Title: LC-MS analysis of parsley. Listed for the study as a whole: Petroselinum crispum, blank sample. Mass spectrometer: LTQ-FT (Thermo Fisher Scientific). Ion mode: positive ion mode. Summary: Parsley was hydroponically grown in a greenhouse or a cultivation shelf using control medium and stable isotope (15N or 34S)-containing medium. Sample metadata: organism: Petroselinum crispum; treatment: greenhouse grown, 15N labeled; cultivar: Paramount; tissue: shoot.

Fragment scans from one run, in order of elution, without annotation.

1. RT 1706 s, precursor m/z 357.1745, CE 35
183.003;49 | 184.980;40 | 190.888;33 | 195.144;105 | 212.901;35 | 214.952;35 | 239.094;42 | 257.205;38
267.108;146 | 275.246;36 | 279.209;52 | 291.288;97 | 313.059;108 | 315.079;62 | 338.336;646 | 339.259;1000
341.251;50 | 348.315;53

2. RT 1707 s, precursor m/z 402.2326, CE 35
133.063;31 | 195.017;1000

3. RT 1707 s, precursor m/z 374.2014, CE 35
195.165;1000 | 355.855;41 | 356.912;300

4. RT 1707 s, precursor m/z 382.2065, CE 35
120.874;39 | 137.069;237 | 138.920;32 | 148.957;56 | 166.828;1000 | 234.028;53 | 252.057;94 | 275.077;34
280.121;55 | 293.251;118 | 311.118;42 | 327.830;34 | 328.888;83 | 346.175;30 | 346.930;262 | 352.328;29
363.732;97 | 364.711;65

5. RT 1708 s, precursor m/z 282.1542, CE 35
121.153;104 | 150.151;72 | 150.988;91 | 152.021;81 | 165.103;151 | 172.177;101 | 206.135;107 | 228.908;1000
235.821;69 | 238.955;89 | 247.103;167 | 252.234;77 | 253.108;119 | 262.133;161 | 264.213;674 | 265.139;266
266.190;204 | 273.201;425

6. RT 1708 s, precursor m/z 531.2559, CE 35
166.980;1000 | 357.155;27 | 369.161;38 | 412.876;22 | 513.109;132

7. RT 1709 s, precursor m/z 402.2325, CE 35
133.078;28 | 195.038;1000

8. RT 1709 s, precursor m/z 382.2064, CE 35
121.073;46 | 136.989;233 | 149.050;116 | 166.948;1000 | 219.036;72 | 220.171;46 | 234.147;53 | 235.013;47
252.045;82 | 265.957;44 | 292.753;144 | 293.368;68 | 300.119;44 | 310.937;149 | 328.872;105 | 346.127;160
346.963;236 | 363.404;37

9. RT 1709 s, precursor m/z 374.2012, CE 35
195.083;1000 | 356.276;97 | 357.003;221

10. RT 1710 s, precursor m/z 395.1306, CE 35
133.007;106 | 231.043;537 | 232.069;1000 | 233.247;482 | 259.157;99 | 260.949;120 | 263.216;135 | 277.269;139
311.136;443 | 311.887;362 | 323.245;117 | 329.184;187 | 336.137;223 | 341.382;205 | 350.373;96 | 376.062;152
377.201;346 | 379.284;116

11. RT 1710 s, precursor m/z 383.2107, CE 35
137.081;68 | 138.031;35 | 163.193;32 | 166.864;100 | 168.021;128 | 221.135;378 | 235.055;352 | 253.113;1000
292.891;30 | 294.293;39 | 307.226;129 | 311.101;26 | 312.107;28 | 328.917;60 | 347.388;120 | 365.090;603
365.913;24 | 374.180;51

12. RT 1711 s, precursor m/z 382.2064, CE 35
121.062;72 | 137.067;190 | 149.033;110 | 166.995;1000 | 202.804;22 | 219.168;36 | 251.888;46 | 253.264;38
266.111;23 | 292.927;202 | 310.915;129 | 328.115;40 | 329.020;111 | 346.111;100 | 346.887;429 | 364.175;189
364.873;106

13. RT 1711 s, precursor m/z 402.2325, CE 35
133.078;29 | 195.034;1000

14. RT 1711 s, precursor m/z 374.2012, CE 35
195.152;1000 | 212.228;27 | 355.940;37 | 356.925;282

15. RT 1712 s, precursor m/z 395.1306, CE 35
173.010;188 | 231.050;915 | 232.130;598 | 233.041;399 | 263.247;112 | 277.218;117 | 291.209;75 | 304.740;120
312.112;160 | 324.148;83 | 336.339;170 | 340.745;178 | 342.033;167 | 348.789;126 | 359.111;260 | 372.018;106
376.931;1000 | 378.775;77

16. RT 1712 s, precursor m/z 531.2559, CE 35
167.012;1000 | 292.996;25 | 369.145;29 | 513.178;123

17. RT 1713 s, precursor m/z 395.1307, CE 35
215.214;123 | 230.990;1000 | 231.901;527 | 233.005;550 | 247.119;91 | 271.239;169 | 276.834;89 | 290.853;115
295.096;151 | 297.310;96 | 305.201;87 | 319.319;184 | 322.900;119 | 335.128;196 | 336.313;387 | 337.398;170
376.401;251 | 377.335;471

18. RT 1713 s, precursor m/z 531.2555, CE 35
167.134;1000 | 207.131;21 | 412.912;22 | 513.166;131

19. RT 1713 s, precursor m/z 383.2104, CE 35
137.158;38 | 163.068;40 | 167.015;88 | 167.994;49 | 202.914;101 | 221.136;517 | 235.088;253 | 253.089;1000
265.077;50 | 293.112;64 | 307.081;101 | 311.891;38 | 341.872;58 | 347.098;91 | 347.821;51 | 365.125;788
365.779;43 | 374.155;52

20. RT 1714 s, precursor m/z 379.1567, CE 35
217.114;1000 | 361.232;23

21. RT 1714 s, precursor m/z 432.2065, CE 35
132.900;30 | 195.006;52 | 253.072;229 | 270.148;37 | 280.099;69 | 281.996;274 | 282.779;1000 | 294.820;36
301.142;45 | 330.095;32 | 334.190;41 | 358.046;44 | 372.730;52 | 396.263;50 | 400.103;42 | 413.280;43
415.409;41 | 423.390;29

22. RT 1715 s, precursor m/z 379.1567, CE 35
217.067;1000

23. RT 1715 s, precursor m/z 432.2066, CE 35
167.029;52 | 171.130;50 | 242.198;52 | 251.981;93 | 252.872;550 | 282.259;628 | 282.899;1000 | 295.058;128
298.247;57 | 333.081;64 | 334.074;75 | 375.429;42 | 395.286;38 | 396.439;58 | 401.353;62 | 413.315;157
414.342;214 | 415.196;248

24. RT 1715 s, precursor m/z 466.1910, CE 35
205.032;98 | 269.276;258 | 275.036;161 | 276.831;99 | 300.979;128 | 305.101;699 | 315.097;144 | 318.958;451
337.145;438 | 349.119;793 | 361.110;139 | 362.766;94 | 370.849;212 | 408.161;131 | 413.155;172 | 423.328;105
431.063;418 | 449.085;1000

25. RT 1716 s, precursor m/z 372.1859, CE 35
166.184;95 | 177.887;89 | 191.977;138 | 232.758;109 | 268.001;139 | 276.179;62 | 278.332;70 | 282.149;91
294.686;324 | 296.325;213 | 309.072;87 | 320.787;65 | 327.337;106 | 341.061;106 | 353.091;92 | 354.256;1000
355.011;117 | 363.040;273

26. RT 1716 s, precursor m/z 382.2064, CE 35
148.952;41 | 167.091;49 | 167.973;57 | 173.075;22 | 221.086;350 | 234.993;343 | 253.031;1000 | 271.183;20
307.106;83 | 309.124;28 | 312.111;22 | 329.041;41 | 336.775;21 | 347.050;104 | 359.172;45 | 365.035;315

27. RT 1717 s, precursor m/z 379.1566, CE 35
217.072;1000

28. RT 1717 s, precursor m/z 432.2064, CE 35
251.984;50 | 252.808;547 | 270.063;29 | 281.892;230 | 282.769;1000 | 294.961;27 | 297.179;53 | 316.215;45
333.289;68 | 338.181;20 | 368.695;23 | 384.163;20 | 388.060;22 | 407.478;24 | 413.327;128 | 414.191;269
414.935;188 | 422.807;38

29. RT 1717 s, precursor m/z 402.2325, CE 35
133.010;31 | 195.048;1000 | 196.036;593 | 340.416;22

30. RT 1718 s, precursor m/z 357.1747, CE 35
165.040;121 | 191.058;70 | 195.207;136 | 203.018;82 | 213.038;141 | 239.108;361 | 251.222;64 | 271.120;119
273.055;102 | 281.012;87 | 293.102;188 | 296.748;138 | 310.969;409 | 321.110;265 | 329.020;123 | 330.178;58
338.420;1000 | 339.325;537

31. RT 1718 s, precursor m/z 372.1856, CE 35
115.108;120 | 123.931;50 | 174.933;134 | 192.125;377 | 210.041;1000 | 216.008;104 | 269.216;98 | 269.957;162
284.226;111 | 294.966;459 | 312.713;103 | 324.969;159 | 326.116;125 | 331.225;75 | 340.298;40 | 344.373;210
354.371;502

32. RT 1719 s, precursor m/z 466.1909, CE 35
269.176;232 | 287.201;158 | 295.149;158 | 304.053;245 | 335.162;164 | 359.337;150 | 360.039;106 | 362.254;124
370.302;291 | 380.161;269 | 394.965;129 | 411.872;144 | 412.701;527 | 422.222;122 | 430.464;306 | 441.764;173
448.242;1000 | 449.405;278

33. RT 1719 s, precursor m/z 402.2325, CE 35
133.068;26 | 195.073;1000 | 196.066;594

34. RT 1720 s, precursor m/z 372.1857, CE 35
192.041;175 | 193.221;72 | 210.162;320 | 211.013;75 | 226.136;150 | 258.973;66 | 267.120;54 | 267.923;48
308.912;58 | 310.306;147 | 327.162;105 | 329.010;36 | 354.390;1000 | 364.186;55

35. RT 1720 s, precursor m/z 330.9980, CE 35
102.054;58 | 106.000;59 | 169.158;80 | 183.107;60 | 241.050;78 | 252.824;36 | 254.807;42 | 267.029;32
269.207;25 | 273.206;39 | 285.235;54 | 286.322;57 | 287.294;41 | 289.923;224 | 294.712;57 | 302.999;29
312.297;1000 | 313.238;503

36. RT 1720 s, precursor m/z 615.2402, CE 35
172.994;170 | 215.027;431 | 233.016;248 | 234.975;123 | 250.928;623 | 252.960;182 | 258.776;156 | 269.087;156
280.997;168 | 294.982;167 | 299.023;165 | 305.165;302 | 377.093;146 | 394.971;282 | 412.921;509 | 439.268;534
453.172;170 | 597.255;1000

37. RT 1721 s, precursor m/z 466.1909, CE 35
210.911;217 | 251.219;600 | 287.318;206 | 295.144;206 | 303.950;301 | 315.269;206 | 334.017;192 | 336.287;209
348.175;337 | 358.841;201 | 395.454;231 | 400.676;305 | 411.497;253 | 412.284;236 | 413.072;1000 | 430.725;215
448.017;396 | 457.329;946

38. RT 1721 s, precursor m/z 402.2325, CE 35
133.054;32 | 195.052;1000 | 196.004;588

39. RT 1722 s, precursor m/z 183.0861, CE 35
68.973;34 | 98.923;20 | 110.956;33 | 128.920;102 | 141.832;180 | 147.058;594 | 160.111;27 | 164.952;1000

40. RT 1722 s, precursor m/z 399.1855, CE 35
189.074;41 | 191.099;42 | 219.090;89 | 233.146;32 | 237.203;1000 | 249.129;43 | 251.155;926 | 265.007;46
268.219;102 | 269.121;382 | 281.170;25 | 299.124;47 | 309.210;26 | 310.814;41 | 341.147;26 | 353.239;37
371.122;48 | 381.258;268

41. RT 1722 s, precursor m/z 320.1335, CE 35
109.046;79 | 141.021;606 | 158.039;163 | 178.170;103 | 179.224;104 | 179.884;69 | 201.967;150 | 206.234;53
214.190;69 | 227.821;58 | 230.946;60 | 242.196;58 | 260.943;1000 | 267.020;246 | 274.001;73 | 276.064;81
302.257;457 | 303.016;479

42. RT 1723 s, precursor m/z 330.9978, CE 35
102.029;28 | 106.050;107 | 168.791;57 | 182.813;39 | 240.954;34 | 244.952;42 | 253.020;25 | 254.962;40
267.981;88 | 269.273;25 | 273.232;25 | 285.221;34 | 286.296;50 | 287.175;57 | 289.792;379 | 302.775;27
312.320;1000 | 313.345;398

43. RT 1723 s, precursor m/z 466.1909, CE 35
249.071;116 | 250.028;107 | 284.137;82 | 286.335;76 | 302.947;83 | 319.346;80 | 342.017;76 | 348.131;123
362.922;250 | 370.242;173 | 380.026;219 | 406.866;206 | 419.830;583 | 422.074;168 | 430.097;114 | 433.944;80
437.767;102 | 447.970;1000

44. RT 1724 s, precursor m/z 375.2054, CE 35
195.064;1000 | 196.120;762 | 211.173;63 | 213.172;148 | 215.141;51 | 253.093;68 | 257.201;30 | 268.236;33
285.107;115 | 287.138;36 | 288.981;37 | 290.310;35 | 295.118;33 | 313.351;40 | 315.129;84 | 339.051;103
357.275;408 | 358.112;209

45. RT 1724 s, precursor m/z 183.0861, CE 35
68.917;34 | 98.982;24 | 111.006;37 | 122.950;22 | 128.974;107 | 141.979;190 | 146.945;590 | 155.056;25
160.099;28 | 164.952;1000

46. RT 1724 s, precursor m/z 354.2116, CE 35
138.998;42 | 156.947;129 | 175.107;36 | 192.157;21 | 207.978;34 | 210.850;34 | 214.086;41 | 258.027;211
260.833;47 | 278.204;27 | 290.087;35 | 308.055;24 | 313.173;50 | 326.354;1000 | 336.140;69 | 337.414;21
345.180;65

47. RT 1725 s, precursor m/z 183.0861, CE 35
68.991;33 | 98.929;26 | 110.974;28 | 122.978;20 | 128.963;94 | 141.902;165 | 147.005;564 | 164.920;1000

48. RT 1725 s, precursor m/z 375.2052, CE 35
124.933;38 | 195.100;839 | 196.130;675 | 198.125;43 | 212.095;55 | 213.082;128 | 245.255;65 | 257.111;83
258.034;34 | 285.115;40 | 288.925;32 | 313.265;50 | 315.242;96 | 331.008;54 | 339.184;99 | 347.399;36
357.272;1000 | 358.078;203

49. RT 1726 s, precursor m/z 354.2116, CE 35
101.117;61 | 138.993;378 | 156.974;1000 | 175.033;82 | 212.805;70 | 213.964;81 | 253.057;53 | 257.904;475
291.258;119 | 293.793;75 | 308.759;87 | 310.277;64 | 311.279;97 | 312.390;120 | 313.310;91 | 318.725;446
336.177;496 | 337.075;170

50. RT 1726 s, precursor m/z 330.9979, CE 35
102.048;102 | 106.007;197 | 150.985;61 | 164.952;62 | 167.189;43 | 169.035;101 | 182.999;131 | 185.976;67
241.075;91 | 252.941;85 | 286.301;125 | 287.203;116 | 289.889;1000 | 295.136;97 | 302.991;49 | 313.302;802
321.140;74 | 322.088;75

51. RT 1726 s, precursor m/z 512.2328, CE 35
188.154;117 | 255.010;129 | 350.122;251 | 354.035;149 | 366.182;238 | 372.263;142 | 380.381;415 | 386.069;107
393.266;375 | 394.263;617 | 416.158;110 | 420.034;146 | 424.172;244 | 434.145;181 | 446.270;150 | 448.913;223
467.825;146 | 494.259;1000

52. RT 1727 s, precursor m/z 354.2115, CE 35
101.017;29 | 128.946;43 | 139.127;94 | 157.020;240 | 174.879;51 | 263.042;26 | 273.151;41 | 278.185;30
279.717;30 | 295.049;47 | 303.136;30 | 308.225;53 | 309.057;51 | 310.077;52 | 313.320;78 | 318.796;171
326.360;1000 | 336.373;226

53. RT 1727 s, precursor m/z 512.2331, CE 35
167.077;102 | 199.168;146 | 217.058;121 | 313.129;97 | 350.412;170 | 379.216;124 | 380.181;112 | 393.002;142
393.872;131 | 413.964;101 | 435.060;117 | 446.494;104 | 466.438;80 | 473.529;88 | 477.029;133 | 494.128;1000
495.260;145 | 503.326;112

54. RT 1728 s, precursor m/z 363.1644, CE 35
201.179;223 | 317.261;36 | 319.306;45 | 345.082;1000

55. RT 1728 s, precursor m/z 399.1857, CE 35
191.223;74 | 205.116;57 | 215.158;92 | 219.228;155 | 237.117;866 | 251.037;872 | 252.243;129 | 261.159;67
265.083;65 | 266.740;82 | 268.120;202 | 269.108;1000 | 326.978;62 | 339.872;58 | 352.324;59 | 355.218;54
363.208;83 | 381.232;511

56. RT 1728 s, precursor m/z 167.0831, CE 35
120.967;1000 | 148.919;53

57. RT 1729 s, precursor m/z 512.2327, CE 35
218.190;312 | 281.780;193 | 285.035;157 | 296.891;170 | 306.016;210 | 314.830;435 | 332.802;357 | 338.300;223
344.425;540 | 349.975;478 | 362.830;560 | 392.456;248 | 394.095;702 | 423.398;350 | 435.931;240 | 476.542;276
494.125;1000 | 495.042;251

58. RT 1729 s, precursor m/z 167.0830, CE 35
120.986;1000 | 148.962;53

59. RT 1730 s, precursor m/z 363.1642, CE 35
115.031;28 | 201.024;434 | 241.142;21 | 304.834;21 | 317.317;46 | 318.993;31 | 335.282;36 | 345.050;1000
354.172;33

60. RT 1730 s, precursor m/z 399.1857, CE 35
147.079;70 | 176.907;61 | 188.851;74 | 237.195;495 | 250.176;112 | 251.115;404 | 265.112;165 | 266.858;82
269.151;1000 | 277.139;63 | 311.138;57 | 323.183;56 | 337.102;50 | 353.241;104 | 357.312;74 | 381.182;530
381.865;68 | 390.459;113

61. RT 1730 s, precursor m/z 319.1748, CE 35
140.997;176 | 159.026;1000 | 183.092;29 | 201.039;168 | 225.081;36 | 267.008;43 | 275.083;33 | 285.164;54
303.053;271

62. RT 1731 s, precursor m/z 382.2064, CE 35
131.130;102 | 137.053;280 | 139.043;62 | 157.124;53 | 166.942;1000 | 174.970;161 | 203.146;56 | 234.057;53
236.898;50 | 252.238;55 | 266.007;65 | 290.122;79 | 311.067;73 | 328.956;129 | 336.810;190 | 339.202;45
346.835;218 | 364.220;208

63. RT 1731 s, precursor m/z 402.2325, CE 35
133.050;32 | 195.071;1000

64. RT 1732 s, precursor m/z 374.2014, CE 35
195.071;1000 | 210.963;25 | 212.027;78 | 287.806;32 | 312.297;59 | 329.273;27 | 356.018;92 | 356.893;325

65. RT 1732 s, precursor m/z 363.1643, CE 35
201.169;592 | 219.204;20 | 225.189;34 | 241.151;35 | 244.884;34 | 261.224;43 | 273.230;30 | 277.054;31
317.122;77 | 318.931;23 | 345.116;1000

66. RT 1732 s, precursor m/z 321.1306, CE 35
140.966;181 | 158.948;1000 | 183.083;23 | 201.028;149 | 225.113;42 | 267.122;52 | 275.016;55 | 285.078;46
303.090;247

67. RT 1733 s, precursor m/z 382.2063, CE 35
121.047;70 | 131.046;219 | 137.061;148 | 148.959;218 | 167.040;1000 | 175.031;74 | 184.915;130 | 219.087;57
220.216;51 | 237.079;51 | 293.036;134 | 310.988;90 | 329.088;161 | 336.871;199 | 346.332;146 | 364.178;316
365.156;131 | 372.898;60

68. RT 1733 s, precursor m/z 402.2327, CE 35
132.952;28 | 195.098;1000

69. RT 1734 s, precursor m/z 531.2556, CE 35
166.982;1000 | 236.893;97 | 292.831;20 | 328.985;20 | 357.048;48 | 368.987;52 | 399.184;24 | 402.900;25
413.126;26 | 469.071;41 | 483.115;28 | 512.351;35 | 513.143;448

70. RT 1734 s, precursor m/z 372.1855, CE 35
195.013;1000 | 211.042;47 | 212.000;67 | 312.242;47 | 356.263;163 | 357.049;258

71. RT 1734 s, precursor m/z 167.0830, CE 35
120.928;1000 | 148.932;51

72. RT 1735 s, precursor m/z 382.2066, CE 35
131.112;126 | 137.133;107 | 139.049;58 | 148.980;87 | 166.116;52 | 167.071;1000 | 184.943;122 | 203.075;92
281.158;49 | 292.244;109 | 293.242;139 | 311.271;132 | 328.764;260 | 336.305;64 | 337.230;45 | 354.324;64
363.941;191 | 365.082;185

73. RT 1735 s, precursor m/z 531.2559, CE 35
166.033;21 | 167.067;1000 | 236.829;75 | 329.126;21 | 333.250;24 | 346.883;34 | 355.254;31 | 369.129;47
400.940;23 | 402.925;32 | 413.078;44 | 469.122;49 | 483.303;21 | 495.107;42 | 499.070;27 | 513.101;483

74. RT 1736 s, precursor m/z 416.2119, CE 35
162.943;123 | 191.086;111 | 208.995;1000 | 219.020;36 | 398.198;22
